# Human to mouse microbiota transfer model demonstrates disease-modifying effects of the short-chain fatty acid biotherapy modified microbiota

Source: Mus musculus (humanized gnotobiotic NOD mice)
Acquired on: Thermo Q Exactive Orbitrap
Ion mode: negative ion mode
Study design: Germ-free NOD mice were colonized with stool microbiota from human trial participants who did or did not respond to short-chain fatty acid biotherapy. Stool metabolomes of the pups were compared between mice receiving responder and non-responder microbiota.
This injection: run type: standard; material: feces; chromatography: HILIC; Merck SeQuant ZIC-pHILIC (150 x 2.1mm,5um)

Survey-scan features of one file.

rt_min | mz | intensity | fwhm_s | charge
18.72 | 136.9526 | 1.6e5 | 38 | -
18.72 | 111.0087 | 9.0e4 | 14 | -
18.72 | 240.8796 | 8.8e4 | 88 | -
18.72 | 218.9052 | 8.0e4 | 19 | -
18.72 | 390.8226 | 3.4e4 | 26 | -
18.72 | 496.7534 | 3.3e4 | 8 | -
18.74 | 456.8086 | 1.3e5 | 18 | -
18.74 | 163.0548 | 1.1e5 | 27 | -
18.74 | 96.9549 | 7.4e4 | 12 | -
18.74 | 472.7729 | 7.2e4 | 18 | -
18.74 | 158.0095 | 5.0e4 | 33 | -
18.74 | 560.7093 | 4.7e4 | 20 | -
18.74 | 259.8777 | 4.4e4 | 13 | -
18.74 | 576.7571 | 4.3e4 | 17 | -
18.74 | 175.0248 | 3.9e4 | 11 | -
18.74 | 387.8151 | 3.9e4 | 19 | -
18.74 | 505.7512 | 3.8e4 | 16 | -
18.74 | 510.7311 | 3.4e4 | 8 | -
18.74 | 365.8430 | 3.3e4 | 12 | -
18.74 | 434.7900 | 3.3e4 | 10 | -
18.76 | 336.8590 | 2.2e5 | 22 | -
18.76 | 276.8471 | 9.9e4 | 31 | -
18.76 | 314.8767 | 9.1e4 | 18 | -
18.76 | 522.7526 | 8.6e4 | 19 | -
18.76 | 636.6900 | 6.1e4 | 16 | -
18.76 | 442.7967 | 5.0e4 | 21 | -
18.76 | 614.7075 | 4.9e4 | 17 | -
18.76 | 451.7893 | 3.6e4 | 20 | -
18.76 | 456.7694 | 3.4e4 | 15 | -
18.76 | 569.7281 | 3.2e4 | 6 | -
18.77 | 88.9880 | 1.5e5 | 23 | -
18.77 | 478.7903 | 1.3e5 | 20 | -
18.77 | 516.7388 | 9.8e4 | 22 | 1
18.77 | 544.7355 | 8.4e4 | 24 | -
18.77 | 352.8227 | 7.9e4 | 18 | -
18.77 | 437.7916 | 4.7e4 | 22 | -
18.77 | 176.9329 | 4.6e4 | 22 | -
18.77 | 680.6518 | 4.0e4 | 15 | -
18.77 | 527.7305 | 3.8e4 | 12 | -
18.77 | 598.7391 | 3.7e4 | 11 | -
